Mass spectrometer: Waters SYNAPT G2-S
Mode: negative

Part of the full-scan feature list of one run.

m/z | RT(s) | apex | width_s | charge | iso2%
566.344 | 624 | 3.6e5 | 4 | 1 | 4
506.323 | 624 | 2.0e5 | 4 | 1 | 3
638.274 | 624 | 2.7e4 | 4 | 1 | 12
826.559 | 624 | 9.9e3 | 7 | 1 | 18
455.264 | 624 | 7.7e3 | 4 | - | -
526.349 | 629 | 6.4e3 | 6 | 1 | -
475.288 | 630 | 1.7e4 | 44 | 1 | 3
536.297 | 630 | 9.2e3 | 5 | 1 | -
466.328 | 630 | 5.4e3 | 4 | 1 | -
249.149 | 631 | 2.5e4 | 4 | 1 | -
619.316 | 633 | 1.2e4 | 12 | 1 | 7
624.349 | 633 | 9.5e3 | 6 | 1 | 7
504.308 | 633 | 7.4e3 | 4 | 1 | -
554.344 | 634 | 8.1e3 | 5 | 1 | -
494.324 | 634 | 4.7e3 | 5 | - | -
642.360 | 636 | 1.2e4 | 6 | 1 | -
467.297 | 636 | 1.0e4 | 5 | 1 | -
295.227 | 636 | 6.2e3 | 4 | - | -
566.217 | 636 | 5.6e3 | 4 | - | -
592.360 | 637 | 6.7e3 | 5 | 1 | -
573.206 | 640 | 7.7e3 | 31 | 1 | -
554.345 | 641 | 4.0e4 | 5 | 1 | 4
494.324 | 641 | 2.4e4 | 5 | 1 | 3
638.365 | 641 | 7.7e3 | 4 | 1 | -
786.504 | 644 | 2.8e4 | 37 | 1 | 15
275.201 | 644 | 8.9e3 | 3 | - | -
336.254 | 645 | 7.7e3 | 3 | - | -
465.303 | 646 | 3.7e4 | 32 | - | -
886.429 | 647 | 5.8e3 | 31 | 1 | 26
642.360 | 650 | 1.4e5 | 5 | 1 | 5
742.284 | 650 | 1.6e4 | 5 | 1 | -
431.264 | 650 | 6.9e3 | 5 | - | -
524.298 | 651 | 1.6e4 | 21 | 1 | -
295.227 | 651 | 5.7e3 | 4 | - | -
664.417 | 652 | 5.7e3 | 5 | 1 | -
480.308 | 653 | 1.9e5 | 4 | 1 | 3
580.233 | 653 | 3.6e4 | 4 | 1 | 9
283.264 | 653 | 1.3e4 | 5 | 1 | -
548.295 | 654 | 6.3e3 | 5 | 1 | -
251.201 | 656 | 9.0e3 | 4 | - | -
